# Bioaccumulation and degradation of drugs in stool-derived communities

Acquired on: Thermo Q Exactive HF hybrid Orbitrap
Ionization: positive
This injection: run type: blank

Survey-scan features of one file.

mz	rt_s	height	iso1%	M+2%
178.071	175	8.8e4	-	-
338.902	175	8.7e4	-	-
490.799	175	8.0e4	-	-
139.050	175	7.8e4	-	-
215.016	175	7.2e4	-	-
364.066	175	6.9e4	-	-
340.850	175	6.8e4	-	-
184.061	175	6.0e4	-	-
382.866	175	5.7e4	-	-
158.922	175	5.5e4	-	-
536.166	175	4.9e4	-	-
142.050	175	4.4e4	-	-
443.804	175	4.0e4	-	-
195.402	175	3.3e4	-	-
129.074	175	3.1e4	-	-
234.957	176	4.0e5	-	-
110.072	176	4.0e5	-	-
197.101	176	1.0e5	-	-
389.884	176	1.0e5	-	-
226.082	176	8.1e4	-	-
238.928	176	6.6e4	-	-
318.130	176	6.3e4	-	-
445.826	176	6.1e4	-	-
315.889	176	4.5e4	-	-
212.092	176	4.3e4	-	-
250.881	176	4.2e4	-	-
196.152	176	3.9e4	-	-
169.095	176	1.9e5	-	-
196.180	176	1.5e5	-	-
233.125	176	1.3e5	-	-
295.078	176	1.0e5	-	-
220.170	176	8.5e4	-	-
228.232	176	6.6e4	-	-
242.983	176	5.9e4	-	-
221.154	176	3.4e4	-	-
302.122	177	5.2e5	-	-
132.130	177	8.8e4	-	-
111.044	177	5.3e4	-	-
204.145	177	9.0e5	-	-
165.136	177	3.8e5	-	-
137.142	177	3.4e5	-	-
123.056	177	2.3e5	-	-
203.139	177	1.6e5	-	-
226.127	177	1.3e5	-	-
77.110	177	1.3e5	-	-
180.151	178	9.1e5	-	-
176.116	178	1.6e5	-	-
329.042	178	1.3e5	-	-
395.081	178	1.2e5	-	-
137.153	178	7.6e5	-	-
255.088	178	4.3e5	-	-
309.319	178	3.5e5	-	-
199.127	178	3.5e5	-	-
307.059	178	2.9e5	-	-
297.104	178	2.8e5	-	-
363.238	178	2.6e5	-	-
461.215	178	2.0e5	-	-
275.122	178	1.7e5	-	-
109.076	178	1.5e5	-	-
214.105	178	1.1e5	-	-
89.113	178	1.1e5	-	-
213.098	178	8.7e4	-	-
123.115	178	9.5e5	-	-
90.119	178	7.0e5	-	-
84.081	178	7.0e5	-	-
137.130	178	5.2e5	-	-
156.160	178	5.0e5	-	-
246.156	178	4.7e5	-	-
129.102	178	2.5e5	-	-
641.823	178	2.1e5	58	-
198.177	178	2.1e5	-	-
122.109	178	1.5e5	-	-
277.070	178	9.8e4	-	-
227.114	178	9.8e4	-	-
155.706	178	8.5e4	-	-
133.097	179	5.2e5	-	-
218.150	179	3.9e5	-	-
257.234	179	2.8e5	-	-
257.088	179	2.8e5	-	-
337.172	179	2.5e5	-	-
139.135	179	2.2e5	-	-
122.131	179	2.2e5	-	-
259.084	179	8.7e4	-	-
576.302	179	5.1e5	85	-
213.208	179	3.1e5	-	-
232.141	179	2.7e5	-	-
309.060	179	2.3e5	-	-
279.071	179	1.7e5	-	-
276.167	179	1.4e5	-	-
243.109	179	1.4e5	-	-
284.136	179	1.0e5	-	-
587.293	179	7.7e4	-	-
196.221	179	7.5e4	-	-
197.167	179	7.0e4	-	-
214.101	180	2.8e5	-	-
248.161	180	1.6e5	-	-
214.030	180	1.6e5	-	-
226.012	180	1.2e5	-	-
161.970	180	1.1e5	-	-
160.986	180	1.1e5	-	-
188.979	180	9.1e4	-	-
208.653	180	8.0e4	-	-
196.119	180	6.8e4	-	-
330.916	180	5.7e4	-	-
116.972	180	4.9e4	-	-
107.071	180	8.0e5	-	-
139.988	180	6.0e5	-	-
236.957	180	3.5e5	-	-
214.080	180	2.8e5	-	-
140.996	180	2.7e5	-	-
141.984	180	2.4e5	-	-
143.959	180	2.2e5	-	-
304.162	180	2.1e5	-	-
204.134	180	1.8e5	-	-
238.953	180	1.4e5	-	-
145.955	180	1.0e5	-	-
142.991	180	9.7e4	-	-
238.907	180	9.3e4	-	-
163.965	180	5.2e4	-	-
125.973	180	5.1e4	-	-
361.183	180	4.9e4	-	-
211.947	180	4.8e4	-	-
462.147	180	3.9e4	-	-
162.907	180	3.9e4	-	-
507.266	180	3.4e5	71	-
276.156	180	1.5e5	-	-
98.594	180	1.4e5	-	-
338.513	180	1.1e5	64	-
263.918	180	9.6e4	-	-
201.976	180	8.2e4	-	-
318.130	180	6.3e4	-	-
293.908	180	5.5e4	-	-
134.045	180	5.4e4	-	-
271.104	180	4.6e4	-	-
306.894	180	4.4e4	-	-
270.120	180	4.1e4	-	-
245.234	180	3.8e4	-	-
214.071	181	1.1e5	-	-
291.907	181	6.0e4	-	-
194.081	181	5.3e4	-	-
115.123	181	3.8e4	-	-
333.177	181	1.1e5	-	-
303.178	181	1.1e5	-	-
259.171	181	9.8e4	-	-
164.930	181	7.6e4	-	-
327.682	181	7.6e4	-	-
377.130	181	6.7e4	-	-
275.172	181	6.1e4	-	-
277.140	181	6.1e4	-	-
289.890	181	4.4e4	-	-
404.228	181	4.0e4	-	-
309.166	182	1.8e5	-	-
262.140	182	1.4e5	-	-
591.293	182	1.1e5	-	-
290.146	182	1.1e5	-	-
132.108	182	1.0e5	-	-
262.151	182	9.4e4	-	-
289.162	182	6.3e4	-	-
140.962	182	6.2e4	-	-
213.124	182	4.3e4	-	-
223.097	182	4.0e4	-	-
158.965	182	4.0e4	-	-
107.967	182	3.4e4	-	-
80.131	182	3.4e4	-	-
234.145	182	1.3e5	-	-
261.156	182	1.1e5	-	-
223.075	182	9.1e4	-	-
226.082	182	7.2e4	-	-
517.335	182	6.4e4	-	-
227.223	182	5.7e4	-	-
120.091	182	4.6e4	-	-
188.107	182	3.5e4	-	-
82.066	182	3.3e4	-	-
112.112	183	1.2e5	-	-
132.096	183	1.1e5	-	-
218.187	183	8.2e4	-	-
486.307	183	7.2e4	-	-
220.891	183	5.8e4	-	-
388.342	183	5.4e4	-	-
433.331	183	4.3e4	-	-
215.139	183	4.0e4	-	-
238.165	183	3.8e4	-	-
129.139	183	2.8e5	-	-
196.161	183	1.1e5	-	-
196.219	183	6.8e4	-	-
349.172	183	6.6e4	-	-
206.067	183	6.3e4	-	-
147.162	183	5.6e4	-	-
141.066	183	4.1e4	-	-
137.107	183	3.7e4	-	-
214.070	183	1.4e5	-	-
214.106	183	1.4e5	-	-
156.593	183	6.0e4	-	-
236.113	183	5.8e4	-	-
152.128	183	5.3e4	-	-
515.263	183	5.2e4	-	-
155.107	183	4.7e4	-	-
186.185	183	4.5e4	-	-
338.342	183	4.5e4	-	-
124.097	183	4.3e4	-	-
314.942	183	4.3e4	-	-
212.092	183	4.0e4	-	-
309.227	183	3.6e4	-	-
208.191	183	3.1e4	-	-
316.188	184	5.0e5	38	-
259.627	184	1.2e5	-	-
491.788	184	1.1e5	-	-
485.974	184	7.2e4	-	-
293.136	184	4.6e4	-	-
242.873	184	3.9e4	-	-
231.218	184	3.7e4	-	-
181.988	184	1.3e5	-	-
229.155	184	5.3e4	-	-
134.060	184	5.2e4	-	-
255.134	184	4.7e4	-	-
153.091	184	4.0e4	-	-
201.632	184	3.5e4	-	-
249.185	184	3.1e4	-	-
380.217	185	1.2e5	-	-
196.180	185	1.2e5	-	-
164.921	185	5.5e4	-	-
260.806	185	4.6e4	-	-
158.097	185	4.1e4	-	-
109.102	185	3.8e4	-	-
284.172	185	7.4e5	13	-
234.947	185	2.2e5	-	-
142.939	185	1.9e5	-	-
261.908	185	9.5e4	-	-
187.629	185	8.3e4	-	-
312.178	185	7.3e4	-	-
236.948	185	6.4e4	-	-
268.104	185	5.5e4	-	-
169.046	185	5.2e4	-	-
191.082	185	5.2e4	-	-
251.128	185	4.7e4	-	-
202.997	185	4.5e4	-	-
165.102	185	4.0e4	-	-
166.114	185	1.6e5	-	-
334.872	185	6.8e4	-	-
412.230	185	6.1e4	-	-
313.879	185	4.7e4	-	-
199.144	185	4.4e4	-	-
86.061	186	7.3e5	-	-
275.208	186	3.1e5	-	-
303.214	186	2.6e5	-	-
152.111	186	7.9e4	-	-
111.044	186	7.0e4	-	-
291.898	186	5.1e4	-	-
119.086	186	3.9e4	-	-
266.658	186	7.6e4	-	-
330.916	186	4.9e4	-	-
211.941	186	4.6e4	-	-
104.053	186	4.5e4	-	-
95.086	186	4.3e4	-	-
171.113	186	4.0e4	-	-
110.009	187	1.2e5	-	-
153.033	187	6.9e4	-	-
296.966	187	6.4e4	-	-
253.180	187	4.1e4	-	-
221.154	187	4.0e4	-	-
77.040	187	2.0e5	-	-
177.055	187	4.2e4	-	-
357.694	188	9.2e4	-	-
322.175	188	9.1e4	-	-
151.035	188	4.2e5	13	-
193.930	188	1.1e5	-	-
308.218	188	7.1e4	-	-
220.640	188	7.0e4	-	-
392.884	188	4.8e4	-	-
123.092	188	4.5e4	-	-
216.158	188	4.1e4	-	-
206.067	188	4.1e4	-	-
380.235	188	3.2e5	45	-
214.145	188	2.1e5	-	-
444.265	188	8.2e4	-	-
160.181	188	6.2e4	-	-
191.128	188	3.5e4	-	-
426.223	189	8.9e5	38	-
132.108	189	1.0e5	-	-
314.850	189	6.8e4	-	-
220.891	189	6.6e4	-	-
113.060	189	4.7e4	-	-
475.266	189	4.2e4	-	-
174.055	189	4.2e4	-	-
198.134	189	4.1e4	-	-
69.045	189	4.1e4	-	-
129.074	189	3.6e4	-	-
327.882	189	3.0e4	-	-
86.061	189	8.2e5	-	-
260.805	189	4.3e5	30	-
284.485	189	2.6e5	45	-
214.035	189	1.8e5	-	-
128.019	189	1.2e5	-	-
418.165	189	6.9e4	-	-
224.012	189	6.1e4	-	-
536.166	189	5.3e4	-	-
149.117	189	5.1e4	-	-
142.959	189	4.3e4	-	-
143.107	189	4.2e4	-	-
249.185	189	4.1e4	-	-
328.012	189	3.8e4	-	-
147.162	189	3.8e4	-	-
223.097	189	3.4e4	-	-
132.096	190	1.1e5	-	-
110.020	190	6.7e4	-	-
339.860	190	5.8e4	-	-
196.187	190	4.3e4	-	-
165.137	190	4.2e4	-	-
132.131	190	8.0e4	-	-
168.920	190	5.7e4	-	-
201.991	190	5.1e4	-	-
282.911	190	4.6e4	-	-
356.280	190	4.3e4	-	-
228.105	190	4.1e4	-	-
159.969	190	5.6e5	-	-
214.148	190	2.1e5	-	-
197.167	190	6.1e4	-	-
157.974	190	5.2e4	-	-
140.107	190	4.0e4	-	-
113.964	191	4.4e5	-	-
305.900	191	1.1e5	-	-
112.051	191	5.7e4	-	-
380.887	191	4.9e4	-	-
118.080	191	4.3e4	-	-
86.060	191	9.0e5	-	-
73.065	191	4.4e4	-	-
211.941	192	5.0e4	-	-
171.102	192	4.5e4	-	-
178.036	192	4.3e4	-	-
124.097	192	4.1e4	-	-
192.087	192	3.9e4	-	-
190.123	192	3.8e4	-	-
199.144	192	3.2e4	-	-
186.112	192	3.1e4	-	-
131.090	192	5.4e4	-	-
299.913	192	5.0e4	-	-
171.076	192	4.9e4	-	-
302.916	192	4.5e4	-	-
104.107	192	4.0e4	-	-
228.123	192	2.7e4	-	-
216.139	193	6.6e4	-	-
197.167	193	5.1e4	-	-
404.816	193	5.0e4	-	-
169.122	193	4.9e4	-	-
195.994	193	4.5e4	-	-
382.838	193	4.0e4	-	-
126.092	193	3.6e4	-	-
268.104	193	5.3e4	-	-
323.888	193	4.6e4	-	-
153.091	193	4.5e4	-	-
114.128	193	4.4e4	-	-
312.943	193	1.3e5	-	-
160.097	193	4.9e4	-	-
165.138	193	4.9e4	-	-
140.071	193	4.6e4	-	-
142.959	193	3.6e4	-	-
74.061	194	6.0e5	-	-
132.108	194	1.1e5	-	-
214.114	194	8.6e4	-	-
98.512	194	7.2e4	-	-
196.222	194	5.7e4	-	-
121.032	194	4.7e4	-	-
122.060	194	4.5e4	-	-
141.091	194	4.5e4	-	-
114.094	194	4.4e4	-	-
235.119	194	4.3e4	-	-
288.921	194	4.1e4	-	-
236.957	194	3.3e4	-	-
203.223	195	4.6e5	-	-
214.032	195	2.2e5	-	-
132.074	195	7.8e4	-	-
202.144	195	4.6e4	-	-
86.082	195	4.4e4	-	-
336.923	195	4.2e4	-	-
129.979	195	3.3e4	-	-
167.013	195	9.6e5	-	-
177.958	195	5.1e4	-	-
254.223	195	3.9e4	-	-
298.878	195	1.2e5	-	-
193.974	195	1.1e5	-	-
218.984	195	6.1e4	-	-
152.071	195	4.5e4	-	-
154.086	195	4.4e4	-	-
276.987	195	3.8e4	-	-
303.884	196	9.9e4	-	-
356.279	196	5.1e4	-	-
198.134	196	4.5e4	-	-
220.935	196	9.1e4	-	-
280.163	196	8.7e4	-	-
339.069	196	7.0e4	-	-
204.227	196	6.5e4	-	-
417.847	196	6.4e4	-	-
366.865	196	5.8e4	-	-
171.138	196	4.6e4	-	-
69.045	196	4.6e4	-	-
127.059	196	4.5e4	-	-
171.993	196	3.5e4	-	-
210.171	196	3.2e4	-	-
143.997	197	3.3e5	-	-
168.016	197	7.1e4	-	-
